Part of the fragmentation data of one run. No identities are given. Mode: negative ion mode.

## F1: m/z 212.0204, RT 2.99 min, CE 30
mass, Abundance (%)
92.049, 28
134.027, 7
136.043, 21
141.000, 33
146.096, 46
148.112, 100
156.012, 23

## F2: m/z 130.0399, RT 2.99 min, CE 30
mass, Abundance (%)
85.077, 8
89.013, 20
89.931, 8
130.040, 100

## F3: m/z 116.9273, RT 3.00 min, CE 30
mass, Abundance (%)
90.008, 1
99.925, 23
116.927, 100

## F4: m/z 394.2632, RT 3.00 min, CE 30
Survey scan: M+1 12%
mass, Abundance (%)
71.208, 24
71.907, 25
93.168, 26
107.720, 23
157.005, 26
214.300, 24
217.581, 100

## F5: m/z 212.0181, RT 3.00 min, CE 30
mass, Abundance (%)
92.049, 25
136.043, 21
141.001, 31
146.097, 46
148.112, 100
156.012, 23

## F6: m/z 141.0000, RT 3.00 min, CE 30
mass, Abundance (%)
79.039, 100
114.007, 97
121.136, 100

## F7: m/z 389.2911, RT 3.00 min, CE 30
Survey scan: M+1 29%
mass, Abundance (%)
89.092, 58
212.899, 63
224.933, 100
275.308, 71

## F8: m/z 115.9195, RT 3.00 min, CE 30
mass, Abundance (%)
89.013, 54
99.924, 16
115.920, 100

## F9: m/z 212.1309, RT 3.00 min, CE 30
mass, Abundance (%)
92.049, 27
134.027, 6
136.043, 21
141.001, 28
146.097, 46
148.112, 100
156.012, 19

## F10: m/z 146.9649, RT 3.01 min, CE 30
mass, Abundance (%)
127.943, 100

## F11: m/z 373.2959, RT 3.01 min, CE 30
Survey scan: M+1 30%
mass, Abundance (%)
78.529, 13
97.255, 12
108.862, 11
219.297, 29
331.267, 100

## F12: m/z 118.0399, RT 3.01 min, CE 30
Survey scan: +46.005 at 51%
mass, Abundance (%)
91.029, 59
100.925, 64
118.040, 100

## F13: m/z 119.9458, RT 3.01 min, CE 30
mass, Abundance (%)
92.257, 84
94.447, 81
109.411, 81
119.946, 100

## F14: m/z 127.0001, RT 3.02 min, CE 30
mass, Abundance (%)
80.035, 100

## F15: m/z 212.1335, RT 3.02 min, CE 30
mass, Abundance (%)
92.049, 31
134.027, 5
136.043, 21
141.000, 30
146.096, 49
148.112, 100
156.012, 18
212.137, 7

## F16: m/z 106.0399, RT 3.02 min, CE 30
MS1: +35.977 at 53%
mass, Abundance (%)
70.322, 3
78.434, 3
102.881, 3
106.040, 100

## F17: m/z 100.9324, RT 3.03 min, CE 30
mass, Abundance (%)
99.925, 82
100.932, 100
100.966, 1

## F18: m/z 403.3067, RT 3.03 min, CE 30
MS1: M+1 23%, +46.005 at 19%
mass, Abundance (%)
82.772, 13
84.171, 15
113.476, 13
116.971, 17
217.582, 32
392.256, 16
403.311, 100

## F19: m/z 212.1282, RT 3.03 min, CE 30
mass, Abundance (%)
92.049, 29
134.027, 5
136.043, 19
141.001, 30
146.097, 41
148.112, 100
156.012, 18

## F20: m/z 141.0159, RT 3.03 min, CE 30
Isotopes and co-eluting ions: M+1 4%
mass, Abundance (%)
141.019, 100
141.045, 34

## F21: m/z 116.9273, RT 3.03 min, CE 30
mass, Abundance (%)
90.008, 2
99.925, 21
116.927, 100

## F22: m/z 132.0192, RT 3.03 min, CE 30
mass, Abundance (%)
72.040, 26
77.014, 100
85.021, 29
85.099, 26
91.029, 68

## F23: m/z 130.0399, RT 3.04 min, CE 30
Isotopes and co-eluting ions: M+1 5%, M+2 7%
mass, Abundance (%)
81.709, 10
89.013, 18
130.040, 100

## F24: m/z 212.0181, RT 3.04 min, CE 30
mass, Abundance (%)
92.049, 28
134.027, 7
136.043, 21
141.000, 28
146.096, 43
148.112, 100
156.012, 20

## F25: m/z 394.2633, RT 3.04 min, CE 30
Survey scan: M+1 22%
mass, Abundance (%)
100.008, 27
107.967, 26
217.967, 100
374.702, 29

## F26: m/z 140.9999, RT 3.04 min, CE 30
mass, Abundance (%)
86.942, 100
95.100, 97

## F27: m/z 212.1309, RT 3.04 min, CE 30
mass, Abundance (%)
92.049, 32
136.043, 23
141.000, 29
146.097, 45
148.112, 100
156.011, 19

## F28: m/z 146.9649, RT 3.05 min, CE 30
mass, Abundance (%)
80.863, 92
82.480, 91
87.570, 95
103.963, 82
105.202, 82
126.270, 100

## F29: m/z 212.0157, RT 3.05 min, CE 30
mass, Abundance (%)
92.049, 28
134.027, 6
136.043, 20
141.001, 27
146.097, 43
148.112, 100
156.012, 22

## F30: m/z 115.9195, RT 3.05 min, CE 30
mass, Abundance (%)
89.013, 81
99.925, 15
115.920, 100

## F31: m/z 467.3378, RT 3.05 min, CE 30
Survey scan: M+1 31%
mass, Abundance (%)
88.042, 30
103.855, 32
219.183, 100
360.408, 36
368.982, 37
369.828, 35
443.542, 33

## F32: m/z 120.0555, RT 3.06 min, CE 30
mass, Abundance (%)
95.687, 5
120.055, 100

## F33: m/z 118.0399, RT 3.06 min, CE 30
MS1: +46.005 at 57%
mass, Abundance (%)
91.029, 57
100.925, 43
104.060, 12
118.040, 100

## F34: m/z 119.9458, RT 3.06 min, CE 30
mass, Abundance (%)
72.958, 94
75.973, 100
116.937, 97
119.944, 100

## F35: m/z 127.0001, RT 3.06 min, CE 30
mass, Abundance (%)
75.971, 80
76.944, 78
77.953, 80
86.060, 80
94.099, 80
98.059, 91
100.009, 86
100.979, 100
116.875, 87

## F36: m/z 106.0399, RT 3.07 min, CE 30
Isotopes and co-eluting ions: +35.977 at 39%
mass, Abundance (%)
90.008, 3
96.722, 3
106.040, 100

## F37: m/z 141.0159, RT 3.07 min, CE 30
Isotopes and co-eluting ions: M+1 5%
mass, Abundance (%)
79.353, 49
81.869, 55
90.619, 47
141.019, 100

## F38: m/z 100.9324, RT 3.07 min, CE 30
mass, Abundance (%)
81.981, 1
100.932, 100

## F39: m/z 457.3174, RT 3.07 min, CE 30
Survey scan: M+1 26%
mass, Abundance (%)
79.510, 13
96.265, 14
117.304, 16
213.888, 100

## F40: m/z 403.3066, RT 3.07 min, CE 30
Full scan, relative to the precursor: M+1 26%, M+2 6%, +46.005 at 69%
mass, Abundance (%)
116.971, 12
149.196, 10
177.185, 8
331.267, 15
403.310, 100

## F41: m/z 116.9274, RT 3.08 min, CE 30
mass, Abundance (%)
90.008, 1
99.925, 24
116.927, 100

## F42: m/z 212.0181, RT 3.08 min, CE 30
mass, Abundance (%)
92.049, 34
136.043, 22
141.000, 35
146.097, 46
148.112, 100
156.012, 21

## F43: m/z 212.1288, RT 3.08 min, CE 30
mass, Abundance (%)
92.049, 27
136.043, 22
141.001, 26
146.096, 42
148.112, 100
156.012, 17

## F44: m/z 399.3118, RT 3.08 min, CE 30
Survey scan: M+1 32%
mass, Abundance (%)
92.927, 100
109.894, 93
150.120, 81
168.950, 88
246.127, 90

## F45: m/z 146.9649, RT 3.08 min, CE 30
mass, Abundance (%)
98.065, 100
98.694, 93
106.265, 84
109.619, 85
118.685, 96

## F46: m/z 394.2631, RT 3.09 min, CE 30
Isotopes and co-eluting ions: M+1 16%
mass, Abundance (%)
75.968, 68
158.089, 81
303.832, 76
304.251, 100
326.192, 77
337.047, 74
346.161, 79

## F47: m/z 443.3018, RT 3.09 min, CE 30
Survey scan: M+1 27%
mass, Abundance (%)
75.693, 56
114.795, 62
141.572, 61
180.700, 62
214.366, 73
220.721, 100
349.090, 77

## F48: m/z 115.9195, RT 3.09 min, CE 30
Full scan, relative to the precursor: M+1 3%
mass, Abundance (%)
74.881, 4
89.013, 25
99.925, 25
115.920, 100

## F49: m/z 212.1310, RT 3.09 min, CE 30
mass, Abundance (%)
92.049, 28
136.043, 19
141.000, 27
146.097, 40
148.112, 100
156.012, 19

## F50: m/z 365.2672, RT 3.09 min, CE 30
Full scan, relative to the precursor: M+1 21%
mass, Abundance (%)
123.998, 5
283.264, 100
365.267, 20

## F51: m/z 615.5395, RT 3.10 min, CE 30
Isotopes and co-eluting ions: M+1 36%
mass, Abundance (%)
283.264, 100

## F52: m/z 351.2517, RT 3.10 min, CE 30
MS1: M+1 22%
mass, Abundance (%)
283.264, 100
351.252, 34

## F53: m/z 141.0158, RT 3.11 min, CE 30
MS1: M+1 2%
mass, Abundance (%)
80.639, 40
119.160, 42
141.019, 100

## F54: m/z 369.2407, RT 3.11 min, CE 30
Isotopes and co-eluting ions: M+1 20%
mass, Abundance (%)
164.184, 74
216.909, 83
283.265, 100

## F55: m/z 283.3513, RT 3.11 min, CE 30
mass, Abundance (%)
283.189, 1
283.264, 100
283.322, 1
283.338, 1

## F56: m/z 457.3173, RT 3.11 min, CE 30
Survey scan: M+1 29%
mass, Abundance (%)
102.045, 79
183.557, 90
220.660, 100

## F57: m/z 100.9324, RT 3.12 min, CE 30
mass, Abundance (%)
99.925, 63
100.932, 100

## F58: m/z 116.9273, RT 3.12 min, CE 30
mass, Abundance (%)
99.925, 23
116.927, 100

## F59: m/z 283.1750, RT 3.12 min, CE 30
mass, Abundance (%)
70.814, 100

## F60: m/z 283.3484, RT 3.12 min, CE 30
mass, Abundance (%)
213.754, 100

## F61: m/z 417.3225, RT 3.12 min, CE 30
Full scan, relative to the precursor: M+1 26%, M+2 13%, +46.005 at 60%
mass, Abundance (%)
83.016, 48
145.970, 44
202.196, 49
283.264, 100
304.902, 58
366.213, 53

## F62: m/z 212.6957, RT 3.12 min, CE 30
mass, Abundance (%)
92.049, 10
93.053, 16
136.042, 13
137.046, 7
141.000, 10
142.004, 17
147.100, 45
148.112, 9
149.116, 100
156.011, 7
157.015, 12

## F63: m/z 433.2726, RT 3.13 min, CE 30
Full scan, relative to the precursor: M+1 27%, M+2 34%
mass, Abundance (%)
94.101, 8
127.000, 34
283.264, 100
294.851, 8
304.259, 9
351.251, 56
365.267, 12

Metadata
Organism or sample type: Homo sapiens
Mass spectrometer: Thermo Q Exactive HF hybrid Orbitrap
Sample: time: 12 days; mass range: lowmz; genotype: HADHA mutant; method: reversed phase C18, negative mode; material: iPSC-derived cardiomyocytes; treatment: fatty acid supplementation
Study: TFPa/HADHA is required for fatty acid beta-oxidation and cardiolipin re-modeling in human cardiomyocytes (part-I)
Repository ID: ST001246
